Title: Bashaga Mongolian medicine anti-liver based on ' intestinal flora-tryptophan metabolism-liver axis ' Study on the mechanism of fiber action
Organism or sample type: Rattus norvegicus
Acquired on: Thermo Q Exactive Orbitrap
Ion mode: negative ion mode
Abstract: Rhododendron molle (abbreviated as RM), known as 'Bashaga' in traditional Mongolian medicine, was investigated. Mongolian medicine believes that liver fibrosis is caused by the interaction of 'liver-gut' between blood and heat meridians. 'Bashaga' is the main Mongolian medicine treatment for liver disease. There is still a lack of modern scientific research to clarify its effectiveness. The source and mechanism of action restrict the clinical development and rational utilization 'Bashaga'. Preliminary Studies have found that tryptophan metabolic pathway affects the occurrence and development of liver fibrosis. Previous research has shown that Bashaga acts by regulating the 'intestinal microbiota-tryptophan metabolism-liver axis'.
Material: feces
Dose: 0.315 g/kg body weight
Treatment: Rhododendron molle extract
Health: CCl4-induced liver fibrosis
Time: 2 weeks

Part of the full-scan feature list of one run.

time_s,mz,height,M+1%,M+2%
499,420.1125,6.4e4,-,-
499,517.3523,6.2e4,-,-
499,297.7329,4.9e4,-,-
499,377.2705,4.5e4,-,-
499,506.3571,4.2e4,-,-
499,405.2645,3.9e4,-,-
499,116.0240,3.6e4,-,-
501,576.3321,2.9e5,-,-
501,293.2120,2.8e5,-,-
501,419.2800,2.4e5,28,-
501,247.1699,1.9e5,-,-
501,416.2830,5.7e4,-,-
501,549.3787,3.6e4,-,-
501,332.1736,3.5e4,-,-
503,347.2587,1.7e5,-,-
503,285.2433,1.2e5,-,-
503,521.3476,1.2e5,-,-
503,387.2537,9.1e4,-,-
503,596.3926,5.1e4,-,-
503,389.9212,3.9e4,-,-
503,190.0136,3.5e4,-,-
506,471.3474,3.9e5,36,-
506,265.2169,8.5e4,-,-
506,317.2144,6.5e4,-,-
506,619.4204,6.0e4,-,-
506,699.9121,4.2e4,-,-
506,379.2153,3.8e4,-,-
506,295.7361,3.7e4,-,-
506,469.2575,3.3e4,-,-
508,331.2309,3.2e5,19,-
508,453.3339,2.8e5,-,-
508,466.2927,1.6e5,38,-
508,655.3454,1.3e5,41,-
508,521.2939,1.2e5,-,-
508,457.2958,8.7e4,-,-
508,419.3166,8.5e4,-,-
508,521.3296,8.4e4,-,-
508,343.2850,6.5e4,-,-
508,553.3165,4.1e4,-,-
510,485.3264,4.9e5,34,-
510,380.1657,4.3e5,28,-
510,482.1453,2.7e5,25,-
510,462.2986,2.7e5,27,-
510,449.1268,2.6e5,20,25
510,463.3429,2.5e5,-,-
510,429.3003,2.5e5,-,-
510,536.1313,2.1e5,-,-
510,433.2178,2.0e5,-,-
510,255.1961,2.0e5,-,-
510,538.1283,2.0e5,-,-
510,497.0933,1.8e5,21,-
510,439.2847,1.6e5,-,-
510,543.0980,1.6e5,-,-
510,329.2152,1.4e5,-,-
510,438.1708,1.3e5,-,-
510,343.2292,1.3e5,20,-
510,440.1496,1.3e5,-,-
510,395.1727,1.1e5,-,-
510,179.8408,9.1e4,-,-
510,504.2182,7.7e4,-,-
510,387.1390,7.3e4,-,-
510,501.3207,6.0e4,-,-
510,545.0990,5.8e4,-,-
510,462.1641,5.7e4,-,-
510,294.2153,5.7e4,-,-
510,655.4777,4.7e4,-,-
510,361.1873,4.1e4,-,-
510,241.7929,4.1e4,-,-
510,609.2126,3.2e4,-,-
512,601.4104,5.8e5,31,-
512,416.1424,4.0e5,25,28
512,426.1713,2.3e5,-,-
512,465.1557,2.2e5,21,21
512,455.3164,2.2e5,-,-
512,462.0786,1.9e5,-,-
512,153.8674,1.7e5,-,-
512,479.1542,1.5e5,-,-
512,442.1656,1.5e5,26,-
512,495.3147,1.5e5,-,-
512,390.2642,1.4e5,-,-
512,426.1015,1.3e5,-,-
512,414.1581,1.3e5,-,-
512,445.1740,1.2e5,-,-
512,700.9067,1.2e5,-,-
512,155.8644,1.1e5,-,-
512,177.8437,7.9e4,-,-
512,396.1602,7.7e4,-,-
512,724.9085,6.8e4,-,-
512,398.2906,5.9e4,-,-
512,560.0880,5.8e4,-,-
512,481.1494,5.6e4,-,-
512,434.1333,5.4e4,-,-
512,401.1637,5.4e4,-,-
512,565.0801,4.9e4,-,-
512,447.1690,4.6e4,-,-
512,235.8434,4.0e4,-,-
514,281.1578,5.1e5,-,-
514,451.3425,4.0e5,27,-
514,444.3112,3.3e5,39,-
514,455.2412,1.6e5,-,-
514,507.3687,1.5e5,-,-
514,473.3262,1.5e5,-,-
514,474.3579,1.4e5,-,-
514,461.3636,9.8e4,39,-
514,514.3376,8.7e4,-,-
514,481.2595,6.8e4,-,-
514,577.2756,5.4e4,-,-
514,529.3188,4.1e4,-,-
514,495.3682,3.8e4,-,-
514,112.9978,3.3e4,-,-
514,476.1458,3.2e4,-,-
516,470.3111,4.4e5,28,-
516,709.4005,2.7e5,39,-
516,532.1808,2.5e5,-,-
516,410.3271,2.3e5,-,-
516,285.2433,2.2e5,-,-
516,534.1775,1.6e5,-,-
516,398.3270,1.3e5,-,-
516,443.2930,1.2e5,-,-
516,277.1440,1.1e5,-,-
516,453.3204,1.1e5,-,-
516,478.3616,8.4e4,-,-
516,496.2040,7.2e4,-,-
516,449.2671,5.7e4,-,-
516,540.3541,5.0e4,-,-
516,319.2276,4.6e4,-,-
516,796.5330,3.6e4,-,-
519,363.2750,5.3e5,-,-
519,537.3273,3.7e5,-,-
519,401.2694,2.2e5,-,-
519,607.3303,1.9e5,32,-
519,235.9255,9.9e4,-,-
519,345.2439,9.4e4,-,-
519,445.2932,5.0e4,-,-
519,321.2432,5.0e4,-,-
519,494.1056,4.6e4,-,-
519,435.3476,4.6e4,-,-
519,228.9042,3.9e4,-,-
521,475.3271,4.8e5,-,-
521,216.8801,3.8e5,-,-
521,608.1874,3.4e5,29,-
521,247.8919,2.4e5,-,-
521,218.8758,1.6e5,-,-
521,226.9085,1.3e5,-,-
521,631.2133,1.3e5,-,-
521,519.3439,9.9e4,-,-
521,182.9184,9.7e4,-,-
521,220.8724,9.0e4,-,-
521,246.8948,8.8e4,-,-
521,244.8963,8.8e4,-,-
521,249.8915,6.6e4,-,-
521,473.3395,6.6e4,-,-
521,610.3376,5.7e4,-,-
523,564.3326,3.4e5,43,-
523,453.3008,2.7e5,-,-
523,595.2360,2.7e5,34,35
523,625.4677,1.9e5,44,-
523,513.2886,1.5e5,34,-
523,578.2461,9.2e4,-,-
523,441.3007,8.8e4,-,-
523,622.2551,7.7e4,-,-
523,605.2635,5.9e4,-,-
523,197.9056,5.3e4,-,-
523,247.8985,3.2e4,-,-
525,389.2696,1.7e5,32,-
525,430.2996,1.0e5,-,-
525,505.3529,1.0e5,-,-
525,163.8963,7.7e4,-,-
525,209.9182,6.7e4,-,-
525,119.9062,4.6e4,-,-
527,243.1961,4.2e5,-,-
527,114.9327,2.8e5,-,-
527,405.3007,1.4e5,-,-
527,259.8773,3.8e4,-,-
527,194.9234,3.8e4,-,-
530,511.3039,2.8e5,25,-
530,474.1394,9.5e4,-,-
530,526.3848,4.8e4,-,-
532,507.3168,4.4e5,-,-
532,440.2648,4.2e5,-,-
532,462.2471,4.0e5,-,-
532,445.2568,3.9e5,-,-
532,502.1345,3.8e5,-,-
532,450.2682,3.5e5,-,-
532,470.3118,3.3e5,30,-
532,525.3201,2.3e5,-,-
532,504.1314,2.2e5,-,-
532,146.9223,1.5e5,-,-
532,532.1809,1.5e5,-,-
532,443.2931,1.3e5,-,-
532,460.1918,1.2e5,-,-
532,453.3212,1.1e5,-,-
532,496.1681,6.8e4,-,-
532,305.1756,6.0e4,-,-
532,116.9312,4.5e4,-,-
534,173.9251,1.9e5,-,-
534,513.2524,1.5e5,-,-
534,129.9350,1.3e5,-,-
534,534.1778,8.0e4,-,-
534,467.2418,7.8e4,-,-
534,416.2800,5.8e4,-,-
534,568.1573,5.3e4,-,-
534,116.9234,4.1e4,-,-
534,215.0009,3.1e4,-,-
536,431.3162,5.5e5,31,-
536,453.3006,3.7e5,32,-
536,343.2305,1.5e5,-,-
536,554.3171,1.4e5,-,-
536,312.2541,1.1e5,-,-
536,215.8678,1.1e5,-,-
536,407.2803,1.0e5,-,-
536,265.1807,9.1e4,-,-
536,234.8193,8.2e4,-,-
536,667.4199,7.6e4,-,-
536,527.3023,6.2e4,-,-
536,491.3211,5.9e4,-,-
536,627.4820,5.1e4,-,-
536,275.9056,5.1e4,-,-
536,116.9227,4.3e4,-,-
536,825.4238,4.3e4,-,-
536,367.2307,4.0e4,-,-
536,507.2780,4.0e4,-,-
536,187.9279,3.2e4,-,-
538,339.2536,5.4e5,21,-
538,299.0952,4.9e5,-,-
538,328.0980,4.8e5,-,-
538,455.2411,1.4e5,27,-
538,343.2483,7.8e4,-,-
538,387.2540,7.7e4,-,-
538,535.2643,7.4e4,-,-
538,371.2435,6.8e4,-,-
538,338.8586,6.4e4,-,-
538,411.8805,6.0e4,-,-
538,225.8967,5.7e4,-,-
538,567.2022,4.9e4,-,-
538,185.9102,4.1e4,-,-
538,252.9158,3.7e4,-,-
538,290.8534,3.3e4,-,-
540,446.3268,3.8e5,32,-
540,404.2800,2.7e5,26,-
540,258.9154,7.8e4,-,-
540,456.0690,4.8e4,-,-
540,242.8870,4.5e4,-,-
540,472.8333,4.2e4,-,-
540,295.9222,4.0e4,-,-
540,315.2540,3.4e4,-,-
543,563.3428,3.6e5,-,-
543,323.2589,9.7e4,-,-
543,329.2152,7.7e4,-,-
543,496.3753,7.6e4,-,-
543,395.1525,7.4e4,-,-
543,394.8903,5.7e4,-,-
543,116.0241,3.4e4,-,-
545,462.0972,5.4e5,-,-
545,507.3165,3.9e5,31,-
545,271.2276,3.9e5,-,-
545,425.1267,3.3e5,-,-
545,426.0306,3.2e5,-,-
545,463.3789,2.8e5,35,-
545,347.1709,2.1e5,-,-
545,427.1236,2.1e5,-,-
545,420.1546,1.8e5,-,-
545,451.1423,1.6e5,-,-
545,481.1695,1.5e5,-,-
545,430.2994,1.4e5,-,-
545,401.0899,9.9e4,-,-
545,347.2587,9.6e4,-,-
545,413.3463,9.1e4,-,-
545,497.2913,9.1e4,20,-
545,411.3475,8.4e4,-,-
545,410.2521,7.3e4,-,-
545,461.1712,6.1e4,-,-
545,603.4257,5.4e4,-,-
545,529.3518,4.9e4,-,-
545,640.4973,4.2e4,-,-
545,438.3335,3.5e4,-,-
545,355.2308,3.2e4,-,-
547,464.0939,1.7e5,-,-
547,331.2310,1.7e5,21,-
547,524.3067,1.1e5,-,-
547,641.4109,9.5e4,-,-
547,179.8407,9.2e4,-,-
547,449.1842,9.0e4,-,-
547,298.2384,8.2e4,-,-
547,177.8437,7.6e4,-,-
547,526.3733,6.9e4,-,-
547,621.4359,6.6e4,-,-
547,582.3823,4.7e4,-,-
547,760.5163,4.2e4,-,-
549,536.1313,3.9e5,-,-
549,538.1283,3.7e5,-,-
549,494.1892,2.9e5,-,-
549,557.2005,1.3e5,-,-
549,496.1855,1.2e5,-,-
549,540.1249,9.8e4,-,-
549,602.4135,8.7e4,-,-
549,673.5399,6.1e4,68,-
549,116.9315,5.6e4,-,-
549,356.0468,5.6e4,-,-
549,533.3839,5.6e4,-,-
549,537.2880,5.6e4,-,-
549,492.1085,4.9e4,-,-
551,459.3476,3.7e5,25,-
551,459.3115,2.3e5,-,-
551,295.2276,2.2e5,15,-
551,504.2182,2.0e5,-,-
551,435.3479,1.4e5,-,-
551,517.0562,1.2e5,-,-
551,476.2775,1.1e5,-,-
551,515.0594,9.0e4,-,-
551,519.0532,6.4e4,-,-
551,520.2111,6.1e4,-,-
551,438.3664,5.7e4,-,-
551,606.2708,3.9e4,-,-
551,810.5480,3.7e4,-,-
551,464.3458,3.3e4,-,-
553,337.1994,4.3e5,-,-
553,443.2433,2.0e5,-,-
553,352.1343,1.3e5,-,-
556,461.3270,3.0e5,-,-
556,453.3009,1.5e5,-,-
556,473.3268,9.2e4,-,-
556,515.1761,9.0e4,-,-
556,609.4716,8.6e4,-,-
556,457.2957,6.9e4,-,-
556,435.3114,4.2e4,-,-
556,469.2937,3.8e4,-,-
556,589.2804,3.5e4,-,-
558,621.5069,4.8e5,-,-
558,701.4499,4.7e5,-,-
558,434.1525,4.7e5,20,22
558,114.9327,3.7e5,-,-
558,447.1890,3.7e5,21,36
558,652.4355,3.7e5,-,-
558,440.1866,3.5e5,18,-
558,464.0934,3.2e5,-,-
558,467.1564,3.1e5,-,-
558,499.1091,2.8e5,29,-
558,479.3368,2.8e5,-,-
558,335.2357,2.7e5,-,-
558,442.1652,2.1e5,-,-
558,256.0405,2.1e5,-,-
558,525.3251,1.9e5,-,-
558,387.2900,1.7e5,-,-
558,383.2201,1.5e5,-,-
558,509.3225,1.5e5,-,-
558,464.1794,1.4e5,-,-
558,428.1168,1.4e5,-,-
558,403.1790,1.3e5,-,-
558,422.1280,1.1e5,-,-
558,639.4944,1.0e5,-,-
558,380.1867,9.5e4,-,-
558,452.2239,8.7e4,-,-
558,265.1477,3.7e4,-,-
560,467.1721,3.7e5,39,22
560,745.4343,3.5e5,-,-
560,428.1864,3.0e5,32,-
560,512.2679,2.7e5,-,-
560,437.3631,2.4e5,-,-
560,443.3163,2.3e5,-,-
560,444.1808,2.3e5,44,-
560,475.3388,2.3e5,-,-
560,118.9255,2.2e5,-,-
560,481.1695,2.1e5,-,-
560,389.1548,1.7e5,-,-
560,580.3323,1.5e5,-,-
560,491.3373,1.4e5,-,-
560,134.8954,1.3e5,-,-
560,416.1736,1.1e5,-,-
560,705.5289,1.1e5,-,-
560,328.0519,9.1e4,-,-
560,567.0954,7.5e4,-,-
560,365.2695,6.0e4,-,-
562,451.3271,5.4e5,-,-
562,582.2326,2.7e5,37,60
562,557.2932,2.4e5,-,-
562,447.3112,2.3e5,-,-
562,433.2954,2.3e5,34,-
562,539.3353,2.1e5,-,-
562,461.3633,1.6e5,-,-
562,618.2091,1.5e5,-,-
562,545.1138,1.4e5,-,-
562,527.3037,1.3e5,29,-
562,535.1581,1.0e5,-,-
562,483.1660,9.1e4,-,-
562,682.4405,8.9e4,-,-
562,152.8854,8.8e4,-,-
562,425.2668,7.5e4,-,-
562,592.2618,6.6e4,-,-
564,496.3275,2.2e5,-,-
564,533.2573,8.5e4,-,-
564,226.9085,6.4e4,-,-
564,479.2822,4.4e4,-,-
564,325.1108,3.6e4,-,-
566,583.4574,3.7e5,33,-
566,568.2175,3.2e5,-,-
566,459.2726,3.2e5,-,-
566,604.1938,3.1e5,35,81
566,454.2807,2.5e5,22,-
566,543.2777,1.9e5,-,-
